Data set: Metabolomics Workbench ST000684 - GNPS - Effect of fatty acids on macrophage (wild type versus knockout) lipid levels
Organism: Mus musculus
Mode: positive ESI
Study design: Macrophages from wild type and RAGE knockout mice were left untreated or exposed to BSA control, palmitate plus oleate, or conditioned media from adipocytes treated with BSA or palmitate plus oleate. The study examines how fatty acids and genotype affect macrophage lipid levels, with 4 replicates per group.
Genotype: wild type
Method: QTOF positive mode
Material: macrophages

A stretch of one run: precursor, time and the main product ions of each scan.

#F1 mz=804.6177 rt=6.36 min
184.073 20.4
619.558 4.4
663.543 5.2
746.570 100.0

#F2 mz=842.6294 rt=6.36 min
184.074 16.1
655.563 1.7
656.568 2.5
657.575 12.3
784.587 28.3
842.626 100.0

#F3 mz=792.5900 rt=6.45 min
184.073 26.4
606.554 3.5
607.557 17.0
651.534 78.7
734.570 24.5
792.581 100.0

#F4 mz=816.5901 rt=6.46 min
184.073 11.2
629.547 2.2
630.555 3.6
631.560 25.1
675.533 17.3
734.570 1.5
756.549 2.0
816.583 100.0

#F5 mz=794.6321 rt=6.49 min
184.073 100.0
185.076 18.8
186.077 7.0
605.550 73.1
609.561 3.2
651.534 6.6
652.532 13.7
653.541 93.8
735.573 4.2
736.576 25.7
777.564 6.0
792.058 3.8

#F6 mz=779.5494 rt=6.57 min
184.074 2.2
478.330 6.3
479.337 1.7
504.346 5.9
505.347 1.7
577.512 2.5
594.551 4.5
610.526 3.8
637.518 3.7
638.435 1.7
638.521 45.6
639.535 5.2
779.552 100.0

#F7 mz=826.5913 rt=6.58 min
184.074 3.8
185.080 0.7
201.161 0.7
203.182 0.7
313.257 1.3
341.309 0.9
361.274 1.7
362.274 1.1
365.269 0.8
387.288 1.5
389.307 0.6
484.275 0.6
502.291 1.1
528.310 1.3
530.320 1.0
627.535 8.0
641.553 14.2
653.574 0.8
685.578 19.4
724.550 1.1
725.538 4.7
766.576 1.3
766.607 0.6
768.591 19.4
826.594 100.0

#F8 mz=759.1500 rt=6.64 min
184.073 100.0
185.076 15.5
186.076 3.7
605.543 9.1
757.551 3.2

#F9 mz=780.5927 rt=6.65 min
184.073 17.0
639.535 100.0

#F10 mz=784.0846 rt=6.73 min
184.073 100.0
185.076 11.1
599.500 6.9

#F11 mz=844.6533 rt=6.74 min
184.073 14.4
786.602 100.0

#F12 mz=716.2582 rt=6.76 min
184.073 39.2
554.534 8.3
575.502 100.0
575.522 52.4
601.499 16.8
601.513 4.3
601.530 5.7
681.575 6.1
681.591 9.2

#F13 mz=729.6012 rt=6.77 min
264.269 19.9
265.272 16.2
531.534 8.3
548.540 6.5
549.543 43.2
567.555 6.0
588.541 5.5
711.597 100.0
729.601 53.5

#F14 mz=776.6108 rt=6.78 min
184.074 7.0
292.301 5.0
305.285 3.5
361.275 4.4
387.290 100.0
388.290 4.9
389.305 3.8
390.278 73.2
416.294 3.4
464.314 4.2
510.300 14.2
635.541 58.8
636.545 3.6
718.576 4.3
758.548 7.7

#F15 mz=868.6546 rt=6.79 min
184.073 10.2
810.602 100.0
868.652 23.2

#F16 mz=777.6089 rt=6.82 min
184.073 15.7
185.076 5.5
186.077 3.8
361.274 27.5
362.278 28.4
387.290 81.9
388.294 100.0
390.278 48.5
391.281 37.4
413.305 3.7
414.309 5.8
416.294 22.9
417.297 21.9
510.298 5.5
511.300 8.5
592.557 4.1
635.541 5.4
636.544 79.6
637.555 18.2
719.580 7.8
759.545 11.7
775.093 3.1

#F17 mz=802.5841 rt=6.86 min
184.073 8.4
185.075 1.2
387.289 18.4
388.266 0.9
389.304 4.3
414.276 1.9
415.319 2.4
416.293 9.2
510.297 1.3
603.543 1.2
617.554 1.4
661.555 10.6
742.575 2.0
744.591 27.9
802.594 100.0

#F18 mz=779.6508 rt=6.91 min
184.073 5.4
607.569 7.5
627.540 3.3
628.537 5.2
637.554 6.5
638.558 100.0
721.593 23.9
768.558 3.2

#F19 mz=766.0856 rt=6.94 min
184.074 8.2
361.275 4.4
362.279 6.4
378.277 11.1
379.280 14.7
380.285 5.6
387.289 19.7
388.294 36.7
389.295 20.3
405.297 4.1
581.542 6.2
624.546 6.2
625.551 100.0
723.499 4.9
748.559 3.6
766.081 3.8

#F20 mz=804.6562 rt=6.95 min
184.073 12.8
746.607 100.0

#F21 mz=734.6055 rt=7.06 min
184.073 100.0
591.531 4.7
592.544 7.8
593.540 54.0

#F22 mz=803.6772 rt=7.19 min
184.073 100.0
385.276 7.9
386.276 9.4
390.273 11.5
415.321 22.9
419.313 4.8
579.536 55.3
662.542 4.7
662.572 4.8
663.570 14.8
774.544 4.9
785.656 4.7

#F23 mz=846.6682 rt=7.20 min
184.073 10.5
788.616 100.0
846.666 26.0

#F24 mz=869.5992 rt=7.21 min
184.074 15.1
684.602 4.0
811.670 100.0

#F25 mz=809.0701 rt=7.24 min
184.073 35.8
185.077 3.7
625.573 3.0
626.578 3.6
639.563 3.2
640.569 11.6
667.571 25.6
667.608 3.2
668.573 100.0
749.575 4.5
750.557 5.6
750.591 4.3
809.079 8.6

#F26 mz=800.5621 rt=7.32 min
125.000 4.4
184.073 100.0
185.076 31.7
782.662 13.7
798.117 6.3

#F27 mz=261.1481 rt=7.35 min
98.975 100.0
99.978 23.0
158.989 74.6
159.998 29.1
160.039 67.9
200.979 10.9
201.027 21.7
201.069 10.9
226.182 17.3

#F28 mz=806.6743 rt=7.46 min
184.073 14.1
390.278 10.0
414.309 4.3
417.337 23.3
665.585 28.9
748.623 100.0

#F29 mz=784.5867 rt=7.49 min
184.074 4.8
262.253 1.2
263.257 1.1
264.269 0.7
355.317 0.7
418.344 1.0
420.349 0.8
586.578 1.0
599.501 1.6
601.494 1.1
602.566 0.9
603.592 1.3
604.595 4.2
604.620 1.6
622.606 4.0
641.589 0.7
642.597 2.0
643.580 21.0
725.480 0.7
725.504 1.4
725.530 1.2
726.557 1.0
766.646 12.5
784.594 100.0

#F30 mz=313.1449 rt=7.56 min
57.074 9.2
91.054 84.1
121.028 3.8
149.023 100.0
205.088 42.8
239.074 16.8
253.218 5.5
296.137 6.0
313.147 60.2

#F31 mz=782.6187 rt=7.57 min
184.073 4.2
308.303 3.0
389.306 42.2
390.309 84.8
391.312 62.7
392.292 29.5
393.297 39.5
394.301 19.7
513.316 5.7
514.323 5.6
640.574 6.0
641.584 100.0
764.590 5.7

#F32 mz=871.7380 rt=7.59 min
184.073 15.5
813.685 100.0
871.739 15.3

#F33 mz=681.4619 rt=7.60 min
495.266 5.2
496.270 14.2
551.332 4.6
552.333 15.7
607.392 3.5
608.395 27.2
664.458 100.0

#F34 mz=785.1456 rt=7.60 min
184.075 38.0
389.325 5.7
393.307 7.2
599.496 7.1
605.611 9.0
623.602 14.6
642.559 15.7
642.597 23.1
643.549 9.2
643.587 57.4
644.592 100.0
767.610 6.1
780.648 6.1

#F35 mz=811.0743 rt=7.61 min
184.074 55.3
605.607 6.2
626.527 3.4
626.592 20.3
627.596 41.0
628.591 36.2
630.612 4.9
631.620 4.5
649.626 5.7
649.653 4.6
652.593 14.6
669.587 3.3
670.599 7.0
750.558 5.6
750.587 23.0
751.583 74.2
752.583 100.0
776.548 5.2
776.584 14.0
776.622 3.6
782.136 4.7
787.675 67.1
793.650 4.5
793.705 3.6

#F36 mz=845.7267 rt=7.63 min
184.073 15.1
787.670 100.0
845.724 17.9

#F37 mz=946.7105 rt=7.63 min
264.268 11.1
586.598 8.0
604.602 56.2
615.502 2.2
622.613 10.7
629.472 3.1
631.492 2.5
766.649 2.0
886.643 2.3
911.734 5.4
928.710 63.5
929.724 2.7
946.725 100.0

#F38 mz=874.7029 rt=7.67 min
184.073 14.4
787.670 4.7
816.650 100.0

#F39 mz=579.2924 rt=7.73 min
301.142 100.0
579.295 17.7

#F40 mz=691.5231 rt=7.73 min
301.141 29.7
413.266 100.0
691.530 62.1
